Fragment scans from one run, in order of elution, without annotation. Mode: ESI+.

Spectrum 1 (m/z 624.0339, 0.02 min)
strong (>30%): 622.029
medium (5-30%): 477.988 540.005
weak (<5%): 393.973 475.990 558.015

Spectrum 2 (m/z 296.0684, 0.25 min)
strong (>30%): 104.106 236.992
medium (5-30%): 105.106 136.048 163.987 170.033 193.113 205.037 212.854 296.066

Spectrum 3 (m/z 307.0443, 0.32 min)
strong (>30%): 116.016 130.050 142.033 144.011 162.022 179.048 187.055
medium (5-30%): 170.031 184.075 233.057

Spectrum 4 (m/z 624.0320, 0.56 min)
strong (>30%): 622.028
medium (5-30%): 477.990 540.004 558.018
weak (<5%): 455.987 475.993 624.027

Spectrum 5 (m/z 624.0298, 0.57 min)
strong (>30%): 622.029
medium (5-30%): 540.005
weak (<5%): 475.992 477.987 541.007 558.016

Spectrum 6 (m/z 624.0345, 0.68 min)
strong (>30%): 622.029
medium (5-30%): 477.990 540.005
weak (<5%): 393.972 455.986 558.018

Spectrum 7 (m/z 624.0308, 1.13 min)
strong (>30%): 622.029
medium (5-30%): 477.988 540.007
weak (<5%): 393.970 475.991 558.015

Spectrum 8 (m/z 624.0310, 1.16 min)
strong (>30%): 622.028
medium (5-30%): 540.005
weak (<5%): 393.970 475.993 477.988 558.012

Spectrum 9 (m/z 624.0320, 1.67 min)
strong (>30%): 622.029
medium (5-30%): 477.988 540.005 558.016
weak (<5%): 393.970 475.992 624.030

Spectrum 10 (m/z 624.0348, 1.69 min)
strong (>30%): 622.028
medium (5-30%): 477.989 540.006
weak (<5%): 558.017

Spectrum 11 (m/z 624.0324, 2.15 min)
strong (>30%): 622.028
medium (5-30%): 477.989 540.006 558.014
weak (<5%): 455.983 475.993 624.036

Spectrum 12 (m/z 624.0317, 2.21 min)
strong (>30%): 622.028
medium (5-30%): 477.988 540.004
weak (<5%): 393.969 415.974 475.991 558.020

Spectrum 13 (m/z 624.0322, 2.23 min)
strong (>30%): 622.028
medium (5-30%): 477.990 540.005
weak (<5%): 393.969 455.988 558.017 624.033

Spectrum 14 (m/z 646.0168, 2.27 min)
strong (>30%): 644.012
medium (5-30%): 292.049 361.411 375.036 375.414 412.950 493.278 500.180 526.434 644.133

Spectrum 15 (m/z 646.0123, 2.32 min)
strong (>30%): 644.006
medium (5-30%): 281.941 347.009 388.165 429.958 433.046 437.347 491.961 504.167 553.819

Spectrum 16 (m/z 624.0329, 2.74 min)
strong (>30%): 622.029
medium (5-30%): 477.987 540.006
weak (<5%): 393.970 455.983 541.006 558.015 624.031

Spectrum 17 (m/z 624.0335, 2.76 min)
strong (>30%): 622.029
medium (5-30%): 477.988 540.004 558.017
weak (<5%): 393.968 455.988 475.993 624.033

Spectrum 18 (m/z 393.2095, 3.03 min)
strong (>30%): 393.207
medium (5-30%): 110.069 150.130 155.078 167.084 237.131 267.169 300.183 307.995 350.172

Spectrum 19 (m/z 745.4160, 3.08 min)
strong (>30%): 745.415
medium (5-30%): 115.089 253.162 363.422 399.242 419.270 580.339 622.024 712.830 727.413

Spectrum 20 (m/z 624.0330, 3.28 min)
strong (>30%): 622.029
medium (5-30%): 477.989 540.008 558.018
weak (<5%): 455.985 624.033

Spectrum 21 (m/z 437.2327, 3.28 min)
strong (>30%): 437.235
medium (5-30%): 154.056 171.974 188.925 193.975 240.116 270.878 289.938 333.101 367.810

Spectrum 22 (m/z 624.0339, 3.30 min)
strong (>30%): 622.029
medium (5-30%): 477.990 540.006
weak (<5%): 415.973 455.986 558.016 624.030

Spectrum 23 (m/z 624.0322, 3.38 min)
strong (>30%): 622.028
medium (5-30%): 540.004 558.017
weak (<5%): 393.970 455.985 475.991 477.987 624.037

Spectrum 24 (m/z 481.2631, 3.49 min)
strong (>30%): 481.263
medium (5-30%): 109.076 201.122 231.067 273.096 273.975 303.856 344.397 351.935 382.076

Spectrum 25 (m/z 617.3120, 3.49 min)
strong (>30%): 136.075 216.097 240.092 331.951 351.435 375.665 455.986 477.995 540.005 558.011

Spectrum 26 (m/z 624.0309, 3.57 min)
strong (>30%): 622.029
medium (5-30%): 477.988 540.008
weak (<5%): 393.969 455.988 475.994 558.016 624.033

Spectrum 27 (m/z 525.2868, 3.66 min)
strong (>30%): 505.175 525.285
medium (5-30%): 132.075 136.072 204.076 280.120 312.869 396.023 407.195 469.215

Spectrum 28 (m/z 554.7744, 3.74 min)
strong (>30%): 129.103
medium (5-30%): 167.087 216.137 226.118 240.129 258.111 272.171 277.140 385.226 544.208

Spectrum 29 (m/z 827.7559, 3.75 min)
strong (>30%): 129.102 226.118
medium (5-30%): 102.053 130.105 183.147 185.093 213.085 240.133 244.130 313.188

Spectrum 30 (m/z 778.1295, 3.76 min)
strong (>30%): 227.065 245.075 316.114 387.149
medium (5-30%): 133.059 143.116 171.109 244.093 286.105 288.119

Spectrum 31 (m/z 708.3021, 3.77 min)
strong (>30%): 129.102
medium (5-30%): 102.055 106.049 209.091 213.088 217.080 226.119 240.133 244.129 258.144

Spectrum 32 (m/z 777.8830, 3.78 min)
strong (>30%): 133.059 143.119 227.067 245.077 288.118 316.114 387.152
medium (5-30%): 187.070 189.085 244.088

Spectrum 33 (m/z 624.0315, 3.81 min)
strong (>30%): 622.029
medium (5-30%): 477.989 540.005
weak (<5%): 129.102 393.968 558.015

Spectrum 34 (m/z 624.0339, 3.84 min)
strong (>30%): 622.028
medium (5-30%): 540.006
weak (<5%): 129.102 393.973 477.990 558.017 624.033

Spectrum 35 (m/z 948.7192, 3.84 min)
strong (>30%): 227.067 316.112 387.152
medium (5-30%): 187.074 245.075 258.105 288.122 355.118 388.155 948.718

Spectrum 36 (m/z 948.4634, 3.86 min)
strong (>30%): 227.068 316.113 387.151
medium (5-30%): 217.084 245.075 288.119 301.149 317.116 388.151 948.462

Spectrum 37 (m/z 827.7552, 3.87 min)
strong (>30%): 129.101 226.119 244.128
medium (5-30%): 130.104 183.150 185.090 213.086 240.135 313.185 442.227

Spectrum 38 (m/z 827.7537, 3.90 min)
strong (>30%): 129.101 226.118 244.127
medium (5-30%): 130.102 183.149 209.093 213.085 240.135 258.145 619.300

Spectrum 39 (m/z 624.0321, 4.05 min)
strong (>30%): 622.029
medium (5-30%): 540.005
weak (<5%): 393.974 477.989 558.015

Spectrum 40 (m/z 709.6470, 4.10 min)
strong (>30%): 129.101 240.136
medium (5-30%): 102.056 130.108 183.148 213.089 226.116 244.129 421.213 585.252

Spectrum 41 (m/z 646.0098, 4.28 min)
strong (>30%): 644.010
medium (5-30%): 199.097 200.139 215.093 310.073 312.975 350.160 431.399 448.982 622.041

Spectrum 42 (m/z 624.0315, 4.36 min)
strong (>30%): 622.029
medium (5-30%): 477.990 540.004
weak (<5%): 393.968 558.016

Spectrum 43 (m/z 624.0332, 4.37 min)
strong (>30%): 622.029
medium (5-30%): 477.988 540.005
weak (<5%): 393.970 455.988 558.016

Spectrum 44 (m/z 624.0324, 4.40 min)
strong (>30%): 622.029
medium (5-30%): 475.996 477.991 540.005 558.017
weak (<5%): 393.970

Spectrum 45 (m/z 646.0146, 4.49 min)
strong (>30%): 644.012
medium (5-30%): 333.104 353.962 362.968 379.901 387.248 416.395 425.012 528.093 622.024

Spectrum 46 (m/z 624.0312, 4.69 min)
strong (>30%): 622.029
medium (5-30%): 477.991 540.005
weak (<5%): 393.970 475.993 558.013

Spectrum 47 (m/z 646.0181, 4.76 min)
strong (>30%): 644.009
medium (5-30%): 228.101 280.970 400.090 447.221 461.351 472.017 481.277 483.012 641.343

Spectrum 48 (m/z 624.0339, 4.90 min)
strong (>30%): 622.029
medium (5-30%): 477.989 540.006 558.019
weak (<5%): 393.971

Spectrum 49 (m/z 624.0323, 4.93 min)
strong (>30%): 622.029
medium (5-30%): 477.988 540.006
weak (<5%): 393.969 455.985 475.992 558.017 624.033

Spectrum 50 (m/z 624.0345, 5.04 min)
strong (>30%): 622.029
medium (5-30%): 477.992 540.006 624.035
weak (<5%): 413.973 455.985 558.015

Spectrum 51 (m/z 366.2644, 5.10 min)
strong (>30%): 274.215 366.261
medium (5-30%): 106.071 196.922 238.110 275.219 282.119 292.229 331.102 337.206

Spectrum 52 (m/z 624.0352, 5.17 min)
strong (>30%): 622.029
medium (5-30%): 477.990 540.006
weak (<5%): 393.970 558.014

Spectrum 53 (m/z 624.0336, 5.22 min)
strong (>30%): 622.029
medium (5-30%): 477.989 540.006 558.017
weak (<5%): 393.969 415.970 475.992 624.031

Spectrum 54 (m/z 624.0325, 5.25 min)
strong (>30%): 622.030
medium (5-30%): 477.990 540.006
weak (<5%): 415.971 455.989 475.997 558.016 624.031

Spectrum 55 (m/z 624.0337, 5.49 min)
strong (>30%): 622.029
medium (5-30%): 477.989 540.005
weak (<5%): 393.970 455.989 475.993 558.015

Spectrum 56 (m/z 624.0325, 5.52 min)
strong (>30%): 622.029
medium (5-30%): 477.988 540.007
weak (<5%): 475.994 558.017 624.036

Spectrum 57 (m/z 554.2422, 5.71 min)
strong (>30%): 554.248
medium (5-30%): 141.097 237.092 305.152 423.057 461.449 476.934 487.317 499.220 536.237

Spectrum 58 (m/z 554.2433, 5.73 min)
strong (>30%): 554.245
medium (5-30%): 355.901 361.880 373.955 380.942 418.025 432.529 491.808 518.229 536.224

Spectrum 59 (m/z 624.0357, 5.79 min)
strong (>30%): 622.029
medium (5-30%): 477.988 540.005
weak (<5%): 393.971 455.987 475.991 558.014 624.031

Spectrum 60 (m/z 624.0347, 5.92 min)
strong (>30%): 622.028
medium (5-30%): 477.988 540.005
weak (<5%): 331.953 393.969 455.987 475.996 558.020 624.034

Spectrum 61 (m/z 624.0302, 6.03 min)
strong (>30%): 622.029
medium (5-30%): 477.989 540.004 558.018
weak (<5%): 475.993

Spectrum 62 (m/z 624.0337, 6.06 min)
strong (>30%): 622.029
medium (5-30%): 477.987 540.005
weak (<5%): 393.970 475.994 558.018

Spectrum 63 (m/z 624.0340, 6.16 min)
strong (>30%): 622.029
medium (5-30%): 477.991 540.005
weak (<5%): 393.967 413.979 455.988 475.990 558.013

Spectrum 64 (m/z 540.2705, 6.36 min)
strong (>30%): 233.190 234.191
medium (5-30%): 162.019 164.065 179.046 233.059 291.057 308.088 309.091 429.950

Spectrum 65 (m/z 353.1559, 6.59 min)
strong (>30%): 353.156
medium (5-30%): 101.947 112.966 147.113 161.134 191.965 203.923 214.918 267.117 347.203

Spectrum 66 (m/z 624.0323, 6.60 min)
strong (>30%): 622.030
medium (5-30%): 477.989 540.007
weak (<5%): 393.971 455.985 475.994 558.018 624.038

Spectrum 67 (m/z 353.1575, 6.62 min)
strong (>30%): 353.156
medium (5-30%): 161.979 171.111 175.152 205.013 221.999 255.997 258.100 279.032 279.951

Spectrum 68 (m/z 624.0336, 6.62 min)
strong (>30%): 622.030
medium (5-30%): 477.989 540.005
weak (<5%): 455.985 558.017 624.033

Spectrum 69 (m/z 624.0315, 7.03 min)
strong (>30%): 622.029
medium (5-30%): 540.005
weak (<5%): 393.970 413.977 475.993 477.988 558.017 624.031

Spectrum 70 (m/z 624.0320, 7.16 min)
strong (>30%): 622.029
medium (5-30%): 540.003
weak (<5%): 393.969 455.988 475.991 477.988 558.019 624.037

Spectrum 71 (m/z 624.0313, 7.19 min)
strong (>30%): 622.029
medium (5-30%): 540.005
weak (<5%): 477.986 558.017

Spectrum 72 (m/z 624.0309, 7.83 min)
strong (>30%): 622.029
medium (5-30%): 540.005
weak (<5%): 393.972 455.988 477.986 558.017

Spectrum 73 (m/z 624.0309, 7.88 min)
strong (>30%): 622.029
medium (5-30%): 540.004
weak (<5%): 477.989 558.013 624.030

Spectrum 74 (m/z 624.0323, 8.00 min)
strong (>30%): 622.029
medium (5-30%): 540.008
weak (<5%): 477.987 558.013 624.036

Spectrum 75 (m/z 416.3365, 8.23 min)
strong (>30%): 103.038 123.077 133.063 144.101 145.048 205.900 239.223 313.197 314.932 337.193

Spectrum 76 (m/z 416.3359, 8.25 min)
strong (>30%): 416.336
medium (5-30%): 125.096 133.072 144.102 145.047 237.216 248.048 284.149 317.920 357.269

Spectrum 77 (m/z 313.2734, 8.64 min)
strong (>30%): 104.109 112.991 136.929 162.947 184.073 192.957 277.157
medium (5-30%): 113.995 125.000 154.939

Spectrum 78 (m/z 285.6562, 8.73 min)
strong (>30%): 104.107 112.990 136.931 162.945 180.955 184.073
medium (5-30%): 118.918 124.997 192.957 198.968

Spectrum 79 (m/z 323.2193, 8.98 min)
strong (>30%): 152.061 167.085 177.069 178.075 179.086 195.080 196.080 205.065 223.075
medium (5-30%): 251.065

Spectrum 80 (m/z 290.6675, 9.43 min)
strong (>30%): 104.106 112.991 136.929 154.940 166.059 180.954 184.074 210.968 213.948 240.092

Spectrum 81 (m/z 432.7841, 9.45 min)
strong (>30%): 104.107 184.072 267.164 285.174 323.221
medium (5-30%): 112.992 136.931 149.034 291.166 341.237

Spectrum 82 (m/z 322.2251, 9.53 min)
strong (>30%): 131.000 184.074 223.049 267.160 285.172 303.186
medium (5-30%): 112.992 136.927 149.011 304.182

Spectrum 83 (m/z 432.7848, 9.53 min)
strong (>30%): 104.107 112.990 162.946 184.072 192.958 240.100 285.178 296.059 303.189
medium (5-30%): 222.017

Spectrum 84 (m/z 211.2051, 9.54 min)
strong (>30%): 131.001
medium (5-30%): 84.976 98.975 100.990 107.081 112.990 131.999 149.008 169.874 189.936

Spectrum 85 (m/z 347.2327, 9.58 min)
strong (>30%): 112.026 131.000 149.010 223.046 317.178 335.187
medium (5-30%): 217.126 267.159 285.175 303.188

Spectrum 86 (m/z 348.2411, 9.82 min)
strong (>30%): 131.001 223.048 293.177 311.189 329.199
medium (5-30%): 112.027 230.133 237.221 294.181 312.193

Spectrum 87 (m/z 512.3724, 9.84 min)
strong (>30%): 230.134 293.178 311.188 348.241 348.742
medium (5-30%): 112.027 131.001 223.049 312.192 329.199

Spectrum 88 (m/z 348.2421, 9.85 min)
strong (>30%): 131.001 293.178 311.189 329.199
medium (5-30%): 112.026 149.012 223.048 230.133 294.182 312.191

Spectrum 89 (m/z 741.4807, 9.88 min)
strong (>30%): 293.178 311.189 329.200 367.215 413.220
medium (5-30%): 294.181 312.192 368.218 385.222 414.224

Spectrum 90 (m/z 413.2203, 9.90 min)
strong (>30%): 293.178 311.189 329.200
medium (5-30%): 137.018 294.183 312.194 330.202
weak (<5%): 146.992 313.193 337.214

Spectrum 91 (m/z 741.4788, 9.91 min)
strong (>30%): 293.177 311.188 329.200 367.214 413.220
medium (5-30%): 294.185 312.195 368.220 385.224 414.226

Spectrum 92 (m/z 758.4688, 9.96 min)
strong (>30%): 184.072 293.178 311.189 367.213 430.209 431.211
medium (5-30%): 294.183 315.160 317.185 329.199

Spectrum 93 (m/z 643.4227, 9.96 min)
strong (>30%): 315.163
medium (5-30%): 311.192 316.168 317.173 333.172 334.173 478.321
weak (<5%): 302.190 431.235 506.369

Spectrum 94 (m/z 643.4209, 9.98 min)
strong (>30%): 315.162 316.166
medium (5-30%): 293.177 311.259 316.227 317.178 329.198 333.173 334.168 354.251

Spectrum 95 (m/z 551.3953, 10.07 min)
strong (>30%): 131.001 197.118 243.142 319.193 337.205 374.257 374.758
medium (5-30%): 112.027 206.124 263.237

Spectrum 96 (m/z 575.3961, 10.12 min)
strong (>30%): 221.118 398.256
medium (5-30%): 131.001 175.094 206.124 243.137 319.195 367.196 374.255 398.760

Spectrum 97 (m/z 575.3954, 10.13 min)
strong (>30%): 221.118 398.258
medium (5-30%): 131.000 197.119 319.191 337.204 367.195 374.259 398.759 399.256

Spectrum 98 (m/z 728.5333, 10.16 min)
strong (>30%): 374.260 374.761 377.267
medium (5-30%): 197.120 206.124 243.143 319.195 337.206 375.261
weak (<5%): 131.001

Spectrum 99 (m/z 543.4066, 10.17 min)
strong (>30%): 207.070 303.215 304.216 305.224 321.228 322.228 337.274 339.237 395.262 396.270

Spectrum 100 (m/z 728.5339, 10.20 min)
strong (>30%): 374.260 374.761 377.267
medium (5-30%): 197.119 243.143 319.195 337.205 375.261
weak (<5%): 206.124 378.269

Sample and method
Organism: Mus musculus
MS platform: maXis
Preparation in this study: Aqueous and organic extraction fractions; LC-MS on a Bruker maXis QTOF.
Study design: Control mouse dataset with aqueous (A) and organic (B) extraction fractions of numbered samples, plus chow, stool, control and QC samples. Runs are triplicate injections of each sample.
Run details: extract: aqueous
Project: Mouse dataset
